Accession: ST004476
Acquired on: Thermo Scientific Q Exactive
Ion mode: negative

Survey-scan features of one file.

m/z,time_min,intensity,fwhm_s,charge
471.008,6.38,2.0e5,3,-
973.025,6.39,2.4e5,2,-
171.027,6.39,2.0e5,8,-
128.005,6.39,1.7e5,3,-
551.445,6.39,7.8e4,7,-
728.021,6.39,7.5e4,7,-
961.549,6.41,2.8e5,4,-
82.003,6.41,2.5e5,3,-
141.090,6.41,1.4e5,6,-
117.976,6.41,8.6e4,4,-
140.970,6.42,1.6e5,17,-
447.034,6.43,2.3e5,8,-
140.973,6.43,1.4e5,13,-
469.354,6.44,1.7e5,2,-
698.499,6.44,1.6e5,5,-
463.012,6.44,1.5e5,7,-
304.968,6.44,6.8e4,4,-
135.051,6.45,1.7e5,22,-
533.991,6.45,1.5e5,8,-
862.503,6.45,7.9e4,5,-
554.039,6.45,7.7e4,5,-
657.999,6.45,1.5e5,5,-
203.032,6.45,1.3e5,3,-
832.981,6.46,7.6e4,7,-
265.016,6.46,4.8e4,5,-
82.003,6.47,1.3e5,3,-
119.077,6.48,2.1e5,7,-
156.998,6.49,1.2e5,3,-
113.024,6.50,5.6e4,3,-
381.009,6.51,2.1e5,9,-
346.259,6.51,1.8e5,6,-
267.090,6.51,1.7e5,4,-
182.013,6.51,1.6e5,16,-
545.015,6.51,1.2e5,7,-
96.970,6.51,1.1e5,4,-
668.977,6.51,1.0e5,6,-
137.025,6.51,9.6e4,3,-
200.972,6.51,5.5e4,4,-
914.984,6.51,5.3e4,3,-
224.999,6.52,1.5e5,6,-
791.981,6.52,1.4e5,5,-
417.322,6.52,1.2e5,13,-
285.026,6.52,1.1e5,3,-
203.032,6.52,1.0e5,3,-
140.982,6.53,2.3e5,4,-
165.041,6.53,1.2e5,10,-
493.993,6.53,1.2e5,10,-
709.978,6.53,1.2e5,6,-
627.975,6.53,1.1e5,4,-
117.976,6.53,4.6e4,4,-
844.963,6.53,4.5e4,6,-
327.057,6.53,4.3e4,6,-
135.044,6.55,6.4e4,10,-
512.986,6.55,4.7e4,3,-
586.973,6.56,1.6e5,9,-
140.968,6.56,1.2e5,3,-
141.125,6.56,1.1e5,3,-
140.799,6.56,1.0e5,6,-
201.020,6.56,1.0e5,6,-
118.975,6.56,3.6e4,6,-
265.075,6.57,2.7e5,9,-
472.003,6.57,2.5e5,10,-
803.959,6.57,3.2e4,5,-
221.155,6.57,2.8e4,6,-
108.045,6.58,1.4e5,7,-
87.009,6.59,2.5e5,17,-
235.181,6.59,1.4e5,6,-
130.051,6.59,1.3e5,3,-
92.011,6.59,1.3e5,3,-
158.082,6.59,9.9e4,3,-
164.072,6.59,7.9e4,15,-
154.994,6.59,7.4e4,3,-
215.051,6.59,6.3e4,5,-
180.037,6.60,2.4e5,9,-
215.015,6.60,1.2e5,10,-
762.960,6.60,9.5e4,3,-
142.051,6.60,4.4e4,8,-
140.861,6.60,4.3e4,4,-
120.017,6.60,2.3e5,8,-
239.059,6.60,1.6e5,17,-
221.030,6.60,1.2e5,4,-
137.028,6.60,1.1e5,4,-
166.983,6.60,8.9e4,6,-
311.168,6.60,8.0e4,4,-
110.036,6.60,7.7e4,5,-
239.129,6.60,7.7e4,6,-
541.359,6.60,7.0e4,9,-
166.015,6.60,6.4e4,8,-
113.061,6.60,6.0e4,6,-
100.010,6.60,6.0e4,5,-
557.952,6.60,4.4e4,3,-
103.015,6.60,2.9e4,4,-
329.987,6.60,2.9e4,5,-
265.148,6.60,2.9e4,3,-
322.123,6.61,1.0e5,6,-
158.989,6.61,9.6e4,13,-
658.976,6.61,8.8e4,4,-
102.020,6.61,6.6e4,5,-
203.032,6.61,6.4e4,6,-
614.985,6.61,5.9e4,10,-
76.012,6.61,5.3e4,3,-
166.993,6.62,1.0e5,17,-
156.005,6.62,6.4e4,9,-
225.062,6.62,5.7e4,6,-
399.322,6.62,4.3e4,2,-
165.020,6.63,8.7e4,4,-
149.944,6.63,7.4e4,9,-
227.015,6.63,6.2e4,8,-
224.165,6.63,6.2e4,6,-
396.948,6.63,5.2e4,9,-
266.187,6.63,5.1e4,6,-
325.184,6.63,5.1e4,5,-
411.991,6.63,4.5e4,4,-
202.026,6.64,2.2e5,11,-
200.023,6.64,1.6e5,10,-
598.954,6.64,8.2e4,5,-
100.946,6.64,6.6e4,9,-
504.970,6.64,5.9e4,4,-
232.975,6.64,5.8e4,8,-
103.957,6.64,4.4e4,5,-
180.066,6.64,3.4e4,7,-
147.946,6.65,1.3e5,14,-
166.016,6.65,7.5e4,5,-
155.032,6.65,5.9e4,5,-
576.972,6.65,4.1e4,6,-
532.982,6.66,8.3e4,12,-
494.969,6.66,3.9e4,3,-
298.177,6.66,3.5e4,3,-
172.098,6.66,3.4e4,15,-
118.994,6.67,2.1e5,3,-
105.955,6.67,6.4e4,3,-
512.986,6.67,4.2e4,4,-
213.015,6.67,3.6e4,3,-
413.962,6.67,3.5e4,7,-
524.966,6.67,3.1e4,8,-
203.023,6.68,2.7e5,12,-
148.970,6.68,1.2e5,6,-
450.980,6.68,1.1e5,10,-
82.003,6.68,1.0e5,3,-
147.963,6.68,7.1e4,5,-
316.979,6.68,5.3e4,10,-
134.866,6.68,5.0e4,2,-
540.912,6.68,3.2e4,3,-
98.949,6.69,1.5e5,14,-
124.984,6.69,1.5e5,4,-
516.951,6.69,8.5e4,9,-
148.952,6.69,8.4e4,100,-
156.912,6.69,7.3e4,6,-
80.917,6.69,4.6e4,3,-
90.010,6.69,3.7e4,4,-
139.023,6.69,3.6e4,7,-
220.996,6.69,3.5e4,7,-
85.004,6.69,3.4e4,101,-
288.007,6.69,3.2e4,9,-
157.012,6.69,3.0e4,6,-
119.076,6.70,2.3e5,16,-
234.975,6.70,2.1e5,15,-
159.939,6.70,1.3e5,6,-
434.948,6.70,1.2e5,7,-
118.918,6.70,5.4e4,4,-
256.995,6.70,4.5e4,5,-
242.159,6.70,4.0e4,5,-
195.077,6.70,3.5e4,2,-
194.988,6.70,3.2e4,3,-
128.072,6.70,2.9e4,5,-
314.945,6.71,1.8e5,13,-
157.976,6.71,1.5e5,6,-
135.045,6.71,1.2e5,13,-
134.865,6.71,1.1e5,8,-
107.994,6.71,8.7e4,147,-
236.971,6.71,7.6e4,11,-
235.953,6.71,6.5e4,5,-
176.983,6.71,5.7e4,10,-
168.030,6.71,4.9e4,6,-
161.936,6.71,4.6e4,5,-
412.966,6.71,3.6e4,5,-
436.928,6.71,3.5e4,18,-
347.990,6.71,3.1e4,6,-
556.943,6.71,2.7e4,5,-
368.976,6.72,1.7e5,10,-
352.945,6.72,1.6e5,20,-
134.866,6.72,7.2e4,5,-
201.983,6.72,6.2e4,4,-
248.973,6.72,5.1e4,11,-
157.994,6.72,4.9e4,6,-
136.863,6.72,4.8e4,3,-
234.158,6.72,3.4e4,5,-
518.930,6.72,3.4e4,5,-
132.868,6.73,2.0e5,7,-
125.900,6.73,1.5e5,10,-
105.954,6.73,8.1e4,12,-
127.897,6.73,4.7e4,12,-
116.025,6.73,3.1e4,9,-
91.030,6.73,2.8e4,6,-
112.015,6.74,2.7e4,9,-
112.999,6.75,5.0e4,83,-
78.919,6.75,4.0e4,6,-
235.973,6.75,3.6e4,7,-
82.003,6.75,3.6e4,6,-
86.997,6.75,2.7e4,28,-
171.077,6.75,2.6e4,20,-
123.902,6.76,2.6e5,19,-
286.974,6.76,2.2e5,32,-
94.972,6.76,1.4e5,39,-
106.986,6.76,1.1e5,158,-
133.051,6.76,7.1e4,5,-
136.863,6.76,5.2e4,2,-
120.041,6.76,3.0e4,11,-
247.984,6.76,2.7e4,26,-
118.994,6.77,2.3e5,3,-
141.000,6.77,7.7e4,3,-
102.020,6.77,5.8e4,17,-
141.046,6.77,3.3e4,2,-
94.965,6.77,3.2e4,14,-
88.004,6.78,1.0e5,24,-
347.886,6.78,4.4e4,11,-
181.014,6.79,1.6e5,7,-
188.905,6.79,4.1e4,51,-
378.886,6.80,6.8e4,8,-
93.035,6.80,6.6e4,121,-
506.832,6.80,6.2e4,13,-
392.938,6.80,4.8e4,22,-
416.899,6.80,4.0e4,18,-
462.868,6.80,3.7e4,13,-
612.796,6.80,3.6e4,10,-
312.914,6.80,2.7e4,39,-
144.975,6.81,2.0e5,16,-
106.024,6.81,8.2e4,37,-
201.113,6.81,5.5e4,7,-
179.035,6.81,3.2e4,14,-
367.895,6.81,3.1e4,10,-
112.004,6.83,2.8e4,64,-
356.904,6.84,1.2e5,26,-
100.986,6.84,1.0e5,53,-
484.850,6.84,6.9e4,16,-
105.955,6.85,6.1e4,16,-
482.870,6.86,3.4e4,14,-
376.907,6.87,8.1e4,21,-
268.924,6.87,5.9e4,32,-
354.925,6.87,5.0e4,30,-
524.868,6.87,3.9e4,19,-
458.910,6.87,3.8e4,18,-
438.907,6.87,3.3e4,23,-
188.939,6.88,2.7e5,91,-
272.922,6.88,1.0e5,47,-
98.967,6.88,8.0e4,118,-
441.881,6.88,3.6e4,38,-
400.868,6.89,1.5e5,16,-
334.896,6.89,1.3e5,24,-
440.886,6.89,1.0e5,20,-
440.860,6.89,2.9e4,17,-
294.903,6.90,2.6e5,21,-
118.993,6.90,2.3e5,19,-
145.971,6.90,2.0e5,67,-
310.935,6.90,1.3e5,38,-
135.045,6.92,1.0e5,8,-
171.066,6.92,8.0e4,23,-
105.019,6.92,6.0e4,23,-
117.046,6.93,2.7e4,95,-
379.881,6.96,5.4e4,32,-
113.989,6.99,3.0e4,399,-
206.950,7.00,3.7e4,92,-
187.097,7.01,1.4e5,23,-
166.022,7.01,2.9e4,29,-
334.922,7.01,2.9e4,103,-
129.019,7.02,1.6e5,60,-
355.920,7.03,4.9e4,58,-
357.899,7.03,4.2e4,40,-
371.951,7.03,2.7e4,74,-
180.926,7.04,4.0e4,79,-
190.016,7.04,2.8e4,116,-
146.909,7.05,2.9e4,17,-
119.061,7.05,2.8e4,92,-
140.963,7.06,2.8e5,3,-
135.045,7.06,9.3e4,7,-
265.987,7.06,2.6e4,113,-
289.948,7.07,9.9e4,77,-
215.092,7.08,2.8e4,179,-
91.030,7.08,2.7e4,5,-
331.959,7.09,5.4e4,79,-
119.077,7.10,2.2e5,8,-
166.016,7.10,7.4e4,322,-
313.909,7.13,9.9e4,57,-
247.938,7.13,7.3e4,83,-
244.906,7.13,3.3e4,97,-
347.990,7.13,2.7e4,55,-
141.071,7.16,2.4e5,2,-
147.023,7.17,4.0e4,53,-
334.933,7.17,3.2e4,72,-
136.892,7.18,1.0e5,91,-
201.020,7.20,2.8e4,78,-
101.981,7.21,2.1e5,97,-
119.077,7.23,1.7e5,5,-
159.066,7.23,1.2e5,116,-
106.025,7.23,5.9e4,4,-
135.895,7.23,3.8e4,82,-
147.024,7.23,3.4e4,4,-
118.994,7.24,1.9e5,5,-
205.160,7.24,6.5e4,65,-
358.895,7.24,5.2e4,72,-
105.019,7.24,3.3e4,6,-
140.963,7.25,2.1e5,6,-
273.917,7.26,1.1e5,83,-
146.908,7.26,4.6e4,4,-
91.030,7.26,2.7e4,15,-
118.994,7.30,1.9e5,3,-
191.108,7.30,3.5e4,134,-
207.945,7.31,2.8e5,86,-
133.077,7.31,3.4e4,108,-
140.963,7.33,1.9e5,5,-
119.077,7.34,2.0e5,9,-
140.963,7.36,1.8e5,19,-
160.935,7.38,5.2e4,89,-
71.013,7.39,1.8e5,162,-
135.045,7.39,1.1e5,66,-
105.019,7.39,3.3e4,9,-
116.007,7.40,4.1e4,58,-
146.909,7.40,2.7e4,8,-
105.955,7.41,6.7e4,38,-
119.076,7.46,1.8e5,6,-
249.956,7.47,1.3e5,104,-
250.145,7.48,1.4e5,520,-
173.082,7.48,7.3e4,41,-
242.159,7.48,3.4e4,97,-
220.944,7.49,3.5e4,97,-
292.923,7.53,7.4e4,72,-
141.071,7.54,1.6e5,7,-
297.243,7.54,3.1e4,165,-
159.009,7.54,2.8e4,116,-
120.041,7.61,2.9e4,50,-
105.019,7.62,3.5e4,22,-
204.913,7.63,4.1e4,72,-
201.077,7.63,3.7e4,60,-
119.077,7.65,1.9e5,13,-
137.024,7.65,1.2e5,144,-
106.041,7.69,1.1e5,2,-
118.994,7.70,2.1e5,12,-
182.989,7.71,7.1e4,257,-
106.024,7.72,6.0e4,16,-
269.248,7.72,4.3e4,82,-
159.939,7.77,3.0e4,88,-
140.025,7.77,2.8e4,106,-
284.267,7.78,1.1e5,88,-
337.908,7.78,3.0e4,55,-
165.041,7.79,5.6e4,153,-
188.033,7.79,3.0e4,143,-
91.030,7.79,2.8e4,5,-
158.127,7.80,3.5e4,78,-
119.076,7.82,1.9e5,9,-
147.093,7.82,3.2e4,98,-
119.947,7.84,5.6e4,95,-
250.940,7.87,4.0e4,103,-
185.963,7.87,3.3e4,80,-
241.156,7.88,2.4e5,149,-
118.993,7.88,1.9e5,4,-
140.963,7.88,1.4e5,4,-
211.134,7.88,1.1e5,148,-
105.954,7.88,6.5e4,34,-
430.390,7.88,4.4e4,86,-
186.958,7.89,6.9e4,53,-
183.984,7.90,1.1e5,82,-
223.919,7.90,2.9e4,69,-
147.023,7.94,3.8e4,39,-
231.943,7.95,4.7e4,41,-
251.935,8.00,3.0e4,85,-
118.994,8.01,1.8e5,11,-
209.949,8.03,4.8e4,18,-
185.154,8.04,4.8e4,90,-
252.930,8.07,1.3e5,67,-
165.020,8.07,6.8e4,117,-
104.007,8.10,2.9e4,13,-
184.968,8.15,3.9e4,110,-
164.035,8.15,2.6e4,234,-
119.076,8.18,2.4e5,5,-
281.248,8.18,4.0e4,83,-
294.179,8.18,2.8e4,253,-
141.070,8.19,1.6e5,10,-
145.051,8.22,1.5e5,58,-
189.077,8.22,4.0e4,19,-
140.963,8.23,1.4e5,15,-
156.998,8.23,8.1e4,17,-
166.957,8.23,3.7e4,123,-
243.160,8.23,3.1e4,31,-
135.045,8.24,1.0e5,5,-
106.025,8.26,6.4e4,10,-
173.045,8.26,6.1e4,53,-
180.958,8.26,5.1e4,73,-
131.035,8.27,1.9e5,25,-
228.160,8.27,7.2e4,72,-
214.145,8.27,3.4e4,32,-
105.019,8.28,5.4e4,14,-
97.041,8.28,4.8e4,10,-
124.052,8.28,3.2e4,18,-
92.011,8.29,1.1e5,4,-
158.082,8.29,5.6e4,30,-
151.051,8.29,3.4e4,25,-
171.077,8.29,3.3e4,44,-
107.036,8.29,3.1e4,20,-
103.040,8.30,2.7e5,112,-
118.994,8.30,2.6e5,5,-
